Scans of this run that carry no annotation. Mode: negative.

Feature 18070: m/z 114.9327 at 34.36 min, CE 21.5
* 114.9327/999
* 99.9243/367
* 97.9297/81
* 71.0124/54
* 68.9942/755

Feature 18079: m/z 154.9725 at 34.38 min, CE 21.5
* 154.9725/42
* 112.9842/999
* 68.9942/180
* 60.9855/279
* 58.9899/113

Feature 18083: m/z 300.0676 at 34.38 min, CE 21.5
* 263.8898/56
* 255.9284/247
* 243.9295/87
* 231.9314/117
* 211.9386/87
* 187.9407/116
* 112.9842/999
* 68.9942/59

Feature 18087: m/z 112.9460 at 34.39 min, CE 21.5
* 68.9942/999

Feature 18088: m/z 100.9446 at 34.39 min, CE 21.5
* 100.9445/999
* 88.9466/19
* 70.9863/125

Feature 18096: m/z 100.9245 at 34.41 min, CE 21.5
* 100.9244/999
* 66.9868/23
* 56.9225/23

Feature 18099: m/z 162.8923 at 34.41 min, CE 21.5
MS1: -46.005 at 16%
* 162.8925/999
* 142.9432/33
* 119.0490/31
* 118.9916/137
* 101.9226/33
* 84.9594/23
* 79.0368/22

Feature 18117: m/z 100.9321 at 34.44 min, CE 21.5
* 100.9321/999
* 64.9520/13

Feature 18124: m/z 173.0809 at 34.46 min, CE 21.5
* 173.0810/999
* 112.9843/224
* 111.0802/729
* 89.0225/96
* 78.9530/168
* 70.9753/93
* 61.9868/107
* 59.0121/124

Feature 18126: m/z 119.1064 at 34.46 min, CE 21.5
* 112.9532/261
* 101.9223/306
* 100.9241/999
* 99.9236/296
* 61.9868/655

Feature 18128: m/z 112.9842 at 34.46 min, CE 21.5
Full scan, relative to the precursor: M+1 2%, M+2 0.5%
* 112.9841/100
* 68.9942/999

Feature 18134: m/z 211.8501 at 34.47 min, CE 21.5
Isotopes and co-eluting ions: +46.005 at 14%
* 211.8488/167
* 180.8583/449
* 179.8582/999
* 118.9227/184

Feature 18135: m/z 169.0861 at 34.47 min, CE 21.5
* 169.0858/409
* 125.0959/999
* 88.9134/60
* 66.0375/65
* 51.9497/76

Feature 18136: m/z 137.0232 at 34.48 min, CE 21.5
* 137.0230/926
* 134.8975/211
* 93.0442/741
* 93.0330/999
* 70.9561/873

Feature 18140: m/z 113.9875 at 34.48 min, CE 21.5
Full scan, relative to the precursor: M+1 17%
* 113.9874/193
* 97.9299/45
* 69.9976/917
* 68.9942/999
* 59.0487/46

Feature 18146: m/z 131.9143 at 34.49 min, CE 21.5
* 115.9193/999
* 100.9320/97
* 99.9244/153
* 97.2680/41
* 97.2623/46
* 70.1994/301

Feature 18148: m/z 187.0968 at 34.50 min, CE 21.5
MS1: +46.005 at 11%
* 187.0967/999
* 159.8929/404
* 158.8920/285
* 143.8978/300
* 142.8971/165
* 139.0324/39
* 125.0958/403
* 116.9272/51
* 115.9196/44
* 113.9246/53
* 99.9245/47
* 83.1110/40
* 61.9646/37

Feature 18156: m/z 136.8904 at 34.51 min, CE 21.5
* 136.8905/999
* 109.0647/21
* 93.0445/98
* 93.0330/147

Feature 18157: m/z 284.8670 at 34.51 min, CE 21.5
* 284.8673/41
* 252.8768/999
* 158.8893/94
* 112.9843/138

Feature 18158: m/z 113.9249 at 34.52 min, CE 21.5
* 113.9248/275
* 97.9298/43
* 69.9976/904
* 68.9942/999
* 59.0486/49

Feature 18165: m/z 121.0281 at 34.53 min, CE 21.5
* 121.0281/999
* 70.0877/271
* 70.0836/42
* 61.9864/25

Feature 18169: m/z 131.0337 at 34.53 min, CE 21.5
* 131.0336/336
* 113.9245/999
* 99.9244/523
* 87.0436/935
* 85.0642/294

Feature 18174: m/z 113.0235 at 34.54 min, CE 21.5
* 68.9942/999

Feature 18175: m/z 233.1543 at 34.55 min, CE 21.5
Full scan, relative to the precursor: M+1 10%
* 233.1542/999
* 201.9403/200
* 200.9397/209
* 188.9422/60
* 159.8921/37
* 158.8930/32
* 157.8838/44
* 144.9507/17
* 138.9987/280
* 137.0042/20
* 112.9841/70
* 108.0684/19
* 83.0484/20

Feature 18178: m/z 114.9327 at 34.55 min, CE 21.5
* 114.9327/999
* 99.9243/324
* 97.9299/107
* 83.0086/32
* 68.9942/596

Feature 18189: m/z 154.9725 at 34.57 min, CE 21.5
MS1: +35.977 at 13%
* 112.9842/999
* 68.9942/179
* 60.9856/275
* 58.9899/114

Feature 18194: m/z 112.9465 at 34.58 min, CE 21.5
* 68.9942/999

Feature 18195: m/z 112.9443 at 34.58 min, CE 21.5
* 68.9942/999

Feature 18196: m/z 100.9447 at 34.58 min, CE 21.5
* 100.9446/719
* 100.9321/999
* 100.9245/607
* 99.9243/296

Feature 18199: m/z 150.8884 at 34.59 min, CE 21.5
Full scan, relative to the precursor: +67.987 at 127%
* 150.8884/281
* 136.0153/72
* 121.0266/46
* 118.8983/999
* 93.0330/68

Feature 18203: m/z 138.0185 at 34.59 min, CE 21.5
* 138.0184/999
* 108.0201/67
* 58.9936/31

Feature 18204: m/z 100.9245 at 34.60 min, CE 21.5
* 100.9245/999
* 69.0402/557
* 69.0360/112
* 50.9770/26

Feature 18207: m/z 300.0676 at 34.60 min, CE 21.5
* 263.8896/66
* 255.9290/259
* 243.9285/80
* 231.9312/78
* 211.9398/156
* 187.9411/171
* 112.9842/999
* 68.9939/60

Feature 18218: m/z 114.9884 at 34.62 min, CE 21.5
* 114.9881/121
* 99.9243/755
* 97.9297/137
* 94.1057/48
* 71.0125/47
* 70.9213/269
* 68.9942/999

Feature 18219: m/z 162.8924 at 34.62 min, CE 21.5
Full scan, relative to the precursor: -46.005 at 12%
* 162.8924/999
* 119.0487/60
* 118.9911/125
* 106.0262/23
* 101.9227/41

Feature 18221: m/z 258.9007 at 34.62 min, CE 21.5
* 227.8062/44
* 200.8580/999
* 164.8880/436
* 70.9371/136
* 70.9330/83

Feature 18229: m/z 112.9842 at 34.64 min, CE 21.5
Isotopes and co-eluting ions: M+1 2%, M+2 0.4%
* 112.9842/105
* 68.9942/999

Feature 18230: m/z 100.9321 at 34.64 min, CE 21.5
* 100.9320/999
* 53.9251/14

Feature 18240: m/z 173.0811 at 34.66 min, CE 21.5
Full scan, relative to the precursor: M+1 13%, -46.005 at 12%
* 173.0811/999
* 129.8781/125
* 114.8751/80
* 112.9840/292
* 111.0800/519
* 110.9953/80
* 104.9518/89
* 99.9244/121
* 78.9528/160
* 59.0123/104

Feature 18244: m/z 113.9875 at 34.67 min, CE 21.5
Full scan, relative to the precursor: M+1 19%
* 113.9876/212
* 69.9976/866
* 68.9942/999
* 59.0486/55

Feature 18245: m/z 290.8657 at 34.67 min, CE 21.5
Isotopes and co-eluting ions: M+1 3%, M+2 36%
* 258.8756/999
* 164.8878/93

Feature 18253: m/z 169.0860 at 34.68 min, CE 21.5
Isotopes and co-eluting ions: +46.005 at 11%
* 169.0859/384
* 145.0438/78
* 125.0958/999
* 125.0592/94

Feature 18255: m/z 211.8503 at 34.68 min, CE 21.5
* 211.8486/146
* 180.8581/382
* 179.8580/999
* 118.9229/186

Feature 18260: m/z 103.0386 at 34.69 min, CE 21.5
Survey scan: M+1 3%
* 103.0388/231
* 83.1023/61
* 77.0935/59
* 59.0487/278
* 57.0331/999

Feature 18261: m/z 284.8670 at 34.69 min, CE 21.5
* 284.8661/46
* 252.8771/999
* 158.8896/63
* 112.9842/146

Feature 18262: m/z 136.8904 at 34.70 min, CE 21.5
* 136.8905/999
* 93.0443/68
* 93.0331/114
* 71.0229/19

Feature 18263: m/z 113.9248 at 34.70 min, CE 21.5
* 113.9250/277
* 69.9976/903
* 68.9942/999
* 59.0485/50

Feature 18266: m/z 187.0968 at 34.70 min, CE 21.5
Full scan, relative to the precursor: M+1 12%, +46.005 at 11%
* 187.0967/999
* 159.8927/387
* 158.8919/232
* 144.9232/42
* 143.8980/215
* 142.8972/146
* 129.8993/37
* 125.0958/338
* 115.9191/69
* 100.9321/49
* 99.9246/41

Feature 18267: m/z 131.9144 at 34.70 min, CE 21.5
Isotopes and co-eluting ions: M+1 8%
* 115.9193/999
* 99.9243/140

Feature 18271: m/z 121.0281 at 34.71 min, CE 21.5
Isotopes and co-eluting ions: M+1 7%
* 121.0281/999
* 94.0282/38
* 78.3397/31
* 69.7497/177
* 69.7454/229
* 52.3252/36
* 51.4547/31

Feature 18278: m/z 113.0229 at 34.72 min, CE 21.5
* 68.9942/999

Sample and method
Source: Solanum lycopersicum
MS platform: Thermo Q Exactive Plus Orbitrap
Study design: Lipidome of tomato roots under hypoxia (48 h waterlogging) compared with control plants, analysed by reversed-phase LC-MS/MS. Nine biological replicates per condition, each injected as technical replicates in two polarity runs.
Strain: Moneymaker
Method: C30 reversed phase, negative mode
Treatment: hypoxia (48 h waterlogging)
Material: roots
Extract: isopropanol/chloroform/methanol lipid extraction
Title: Hypoxia-driven dynamics of tomato root lipidome
Accession: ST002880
